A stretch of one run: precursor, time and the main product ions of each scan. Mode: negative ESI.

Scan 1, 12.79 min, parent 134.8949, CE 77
{55.008, 16}
{99.926, 122}
{134.895, 1000}

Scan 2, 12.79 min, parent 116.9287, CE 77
{73.030, 342}
{95.095, 30}
{99.926, 352}
{116.929, 1000}

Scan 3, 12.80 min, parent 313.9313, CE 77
{61.989, 1000}
{67.720, 219}
{77.715, 193}
{78.929, 195}
{149.418, 238}
{232.170, 258}

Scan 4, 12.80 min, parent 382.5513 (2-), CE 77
{85.047, 208}
{95.570, 208}
{96.970, 205}
{129.220, 194}
{134.047, 1000}
{192.087, 240}

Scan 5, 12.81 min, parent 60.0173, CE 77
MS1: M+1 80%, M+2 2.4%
{60.017, 1000}

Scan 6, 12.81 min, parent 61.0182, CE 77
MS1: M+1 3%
{61.018, 1000}

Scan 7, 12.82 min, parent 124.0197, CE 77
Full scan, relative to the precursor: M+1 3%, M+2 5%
{62.069, 539}
{94.030, 1000}
{100.903, 560}
{112.010, 675}

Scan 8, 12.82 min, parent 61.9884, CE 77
{45.994, 64}
{61.988, 1000}

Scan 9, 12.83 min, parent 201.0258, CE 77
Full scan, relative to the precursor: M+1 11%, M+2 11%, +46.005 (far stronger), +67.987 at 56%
{59.014, 1000}
{100.039, 47}
{140.861, 53}
{157.037, 66}

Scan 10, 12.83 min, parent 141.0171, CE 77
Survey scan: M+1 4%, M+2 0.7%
{59.014, 1000}

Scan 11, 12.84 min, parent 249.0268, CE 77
{66.948, 953}
{77.011, 866}
{79.007, 777}
{90.032, 336}
{99.905, 265}
{124.020, 854}
{126.016, 1000}
{157.987, 302}
{181.031, 227}

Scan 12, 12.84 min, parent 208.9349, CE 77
{48.806, 891}
{54.478, 853}
{81.079, 821}
{83.909, 901}
{94.694, 878}
{139.341, 962}
{156.156, 1000}

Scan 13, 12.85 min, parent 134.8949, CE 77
{76.931, 18}
{99.926, 142}
{134.895, 1000}

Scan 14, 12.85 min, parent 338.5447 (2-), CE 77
{76.076, 93}
{78.959, 1000}
{89.025, 148}
{94.296, 100}
{108.653, 107}
{111.021, 274}
{158.926, 226}
{282.036, 119}
{294.171, 112}
{550.347, 120}
{594.301, 103}

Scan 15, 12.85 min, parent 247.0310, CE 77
{64.953, 284}
{74.995, 47}
{77.011, 767}
{90.032, 140}
{122.004, 29}
{124.020, 1000}
{155.992, 108}

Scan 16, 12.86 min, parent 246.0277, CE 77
{53.769, 258}
{64.953, 625}
{72.846, 275}
{77.011, 1000}
{98.601, 266}
{124.020, 704}

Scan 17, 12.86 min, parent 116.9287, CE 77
{73.030, 337}
{85.915, 30}
{95.071, 31}
{99.926, 360}
{116.929, 1000}

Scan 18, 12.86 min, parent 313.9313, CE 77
{56.043, 178}
{61.989, 1000}
{103.137, 157}
{217.122, 172}

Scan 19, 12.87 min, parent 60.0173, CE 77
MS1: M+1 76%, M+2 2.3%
{60.017, 1000}

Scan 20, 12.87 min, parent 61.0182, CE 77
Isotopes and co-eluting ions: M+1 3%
{61.018, 1000}

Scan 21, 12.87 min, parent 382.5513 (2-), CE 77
{89.714, 286}
{131.146, 265}
{134.048, 1000}
{134.693, 251}
{167.837, 270}
{170.796, 293}
{264.112, 301}
{339.078, 358}
{419.047, 379}
{701.095, 306}

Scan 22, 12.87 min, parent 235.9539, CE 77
{59.014, 1000}
{61.988, 594}
{71.995, 636}
{225.820, 518}

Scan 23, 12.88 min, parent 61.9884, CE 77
{45.994, 69}
{61.988, 1000}

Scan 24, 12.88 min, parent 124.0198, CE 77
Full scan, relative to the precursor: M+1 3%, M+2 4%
{51.077, 1000}
{54.807, 980}
{63.795, 960}

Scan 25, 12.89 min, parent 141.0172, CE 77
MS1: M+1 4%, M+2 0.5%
{59.014, 1000}

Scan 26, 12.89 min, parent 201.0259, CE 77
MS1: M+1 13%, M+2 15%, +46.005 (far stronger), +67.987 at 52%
{45.615, 49}
{50.824, 45}
{56.750, 46}
{59.014, 1000}
{96.584, 46}
{108.345, 49}
{157.037, 55}

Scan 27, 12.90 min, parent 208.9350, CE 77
{53.828, 889}
{85.108, 986}
{95.851, 1000}

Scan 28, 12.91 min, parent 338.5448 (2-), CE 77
{78.959, 1000}
{89.025, 114}
{96.970, 87}
{100.041, 42}
{111.020, 300}
{142.051, 69}
{147.578, 22}
{158.926, 250}
{176.937, 32}
{249.340, 28}
{272.958, 70}
{274.093, 48}
{282.041, 44}
{290.968, 27}
{321.183, 23}
{323.029, 46}
{354.061, 43}
{402.995, 49}

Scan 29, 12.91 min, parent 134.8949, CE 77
{79.022, 20}
{99.926, 136}
{134.895, 1000}

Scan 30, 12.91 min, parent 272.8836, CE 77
{78.020, 47}
{99.926, 419}
{115.995, 48}
{116.929, 1000}
{183.901, 46}
{217.085, 51}
{254.871, 60}
{272.885, 100}

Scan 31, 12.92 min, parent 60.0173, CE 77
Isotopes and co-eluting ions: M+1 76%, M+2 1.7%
{60.017, 1000}

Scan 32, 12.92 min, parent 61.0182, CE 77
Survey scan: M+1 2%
{61.018, 1000}

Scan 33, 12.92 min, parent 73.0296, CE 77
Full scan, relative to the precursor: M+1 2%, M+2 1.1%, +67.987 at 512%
{70.227, 47}
{73.030, 1000}

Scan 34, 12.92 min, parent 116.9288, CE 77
{73.030, 296}
{99.926, 321}
{116.929, 1000}

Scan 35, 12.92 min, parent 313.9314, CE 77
{56.839, 136}
{61.988, 1000}
{63.501, 151}
{71.356, 149}
{90.271, 133}
{93.512, 139}
{122.559, 164}
{202.731, 132}
{205.379, 129}
{272.600, 161}

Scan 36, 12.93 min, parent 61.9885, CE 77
{45.994, 68}
{61.989, 1000}

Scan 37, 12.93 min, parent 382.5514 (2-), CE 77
{128.740, 366}
{130.806, 401}
{134.048, 1000}
{187.427, 340}
{282.397, 368}
{339.080, 446}

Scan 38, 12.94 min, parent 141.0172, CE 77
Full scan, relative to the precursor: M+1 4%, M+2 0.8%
{59.014, 1000}

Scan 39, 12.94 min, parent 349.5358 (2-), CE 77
{78.959, 1000}
{111.020, 347}
{194.214, 242}

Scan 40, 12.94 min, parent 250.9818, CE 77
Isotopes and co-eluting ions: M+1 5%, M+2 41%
{54.367, 927}
{62.244, 950}
{62.983, 927}
{76.839, 919}
{101.909, 780}
{123.283, 816}
{129.147, 1000}
{132.414, 992}
{132.592, 923}

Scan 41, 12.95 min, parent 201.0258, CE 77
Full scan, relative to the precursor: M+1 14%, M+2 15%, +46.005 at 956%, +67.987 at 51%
{45.688, 47}
{59.014, 1000}
{150.068, 52}

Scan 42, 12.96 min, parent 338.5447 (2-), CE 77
{78.959, 1000}
{89.025, 153}
{96.970, 84}
{100.041, 39}
{111.020, 343}
{142.051, 80}
{158.926, 283}
{176.935, 39}
{218.674, 34}
{241.543, 31}
{272.957, 72}
{274.095, 76}
{282.038, 63}
{321.215, 31}
{354.060, 61}
{402.997, 132}

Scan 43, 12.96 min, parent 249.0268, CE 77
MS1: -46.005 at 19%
{66.948, 638}
{74.996, 441}
{79.007, 543}
{86.947, 463}
{124.020, 1000}
{126.016, 527}
{129.842, 434}

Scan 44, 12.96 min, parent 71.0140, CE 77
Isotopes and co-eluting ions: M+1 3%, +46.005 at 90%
{71.014, 1000}

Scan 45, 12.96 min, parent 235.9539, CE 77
{53.501, 489}
{59.014, 1000}
{70.225, 418}
{100.427, 401}
{137.620, 413}
{140.874, 465}
{148.819, 523}
{183.608, 411}

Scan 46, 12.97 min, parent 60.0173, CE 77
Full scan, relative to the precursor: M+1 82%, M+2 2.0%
{60.017, 1000}

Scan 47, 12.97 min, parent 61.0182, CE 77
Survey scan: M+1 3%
{61.018, 1000}

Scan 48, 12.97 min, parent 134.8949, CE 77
{55.387, 18}
{99.926, 145}
{112.693, 22}
{134.895, 1000}

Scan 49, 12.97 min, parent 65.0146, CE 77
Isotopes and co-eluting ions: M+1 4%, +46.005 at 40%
{65.015, 1000}
{65.436, 48}

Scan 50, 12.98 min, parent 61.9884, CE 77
{45.994, 65}
{61.989, 1000}

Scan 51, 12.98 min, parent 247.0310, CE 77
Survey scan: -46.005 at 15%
{64.953, 372}
{74.995, 50}
{77.011, 952}
{90.032, 101}
{122.004, 45}
{124.020, 1000}
{155.992, 126}

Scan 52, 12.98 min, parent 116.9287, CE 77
{69.879, 28}
{73.030, 289}
{99.009, 45}
{99.926, 396}
{116.929, 1000}

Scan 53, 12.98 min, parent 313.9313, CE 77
{61.989, 1000}
{98.046, 196}

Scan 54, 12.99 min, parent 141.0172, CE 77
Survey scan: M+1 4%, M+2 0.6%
{59.014, 1000}

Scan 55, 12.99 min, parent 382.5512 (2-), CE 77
{83.669, 308}
{122.545, 275}
{134.048, 1000}
{158.926, 500}
{172.449, 341}
{246.169, 342}
{507.589, 311}
{700.922, 317}
{709.605, 350}

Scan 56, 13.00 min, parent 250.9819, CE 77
{52.565, 1000}
{53.218, 981}
{56.828, 944}
{111.372, 999}

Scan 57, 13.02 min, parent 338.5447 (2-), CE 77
{78.959, 1000}
{85.145, 312}
{87.879, 338}
{92.543, 401}
{117.759, 371}
{215.994, 396}
{278.470, 328}

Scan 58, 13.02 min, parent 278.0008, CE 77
{50.125, 468}
{61.989, 1000}
{65.574, 537}
{87.925, 521}
{101.128, 524}

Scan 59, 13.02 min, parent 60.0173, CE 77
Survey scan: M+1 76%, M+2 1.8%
{60.017, 1000}

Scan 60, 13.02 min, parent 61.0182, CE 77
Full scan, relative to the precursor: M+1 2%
{60.993, 6}
{61.018, 1000}

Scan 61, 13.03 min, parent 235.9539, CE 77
{53.053, 805}
{59.014, 1000}
{101.945, 780}
{103.923, 773}
{110.908, 666}

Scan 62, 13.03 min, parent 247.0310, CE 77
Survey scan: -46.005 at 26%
{64.953, 454}
{77.011, 1000}
{90.032, 133}
{124.020, 1000}
{150.943, 58}
{155.993, 107}

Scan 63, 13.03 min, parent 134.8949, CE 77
{41.143, 20}
{87.761, 22}
{99.926, 136}
{102.290, 23}
{134.895, 1000}

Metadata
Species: Escherichia coli
Instrument: Thermo Orbitrap Exploris 240
Preparation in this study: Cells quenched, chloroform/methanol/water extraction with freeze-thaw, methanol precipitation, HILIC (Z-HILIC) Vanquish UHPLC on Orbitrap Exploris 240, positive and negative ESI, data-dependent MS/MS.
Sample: material: bacterial cell pellet; strain: clinical isolate; dose: 4x MIC; time: 4 h
Title: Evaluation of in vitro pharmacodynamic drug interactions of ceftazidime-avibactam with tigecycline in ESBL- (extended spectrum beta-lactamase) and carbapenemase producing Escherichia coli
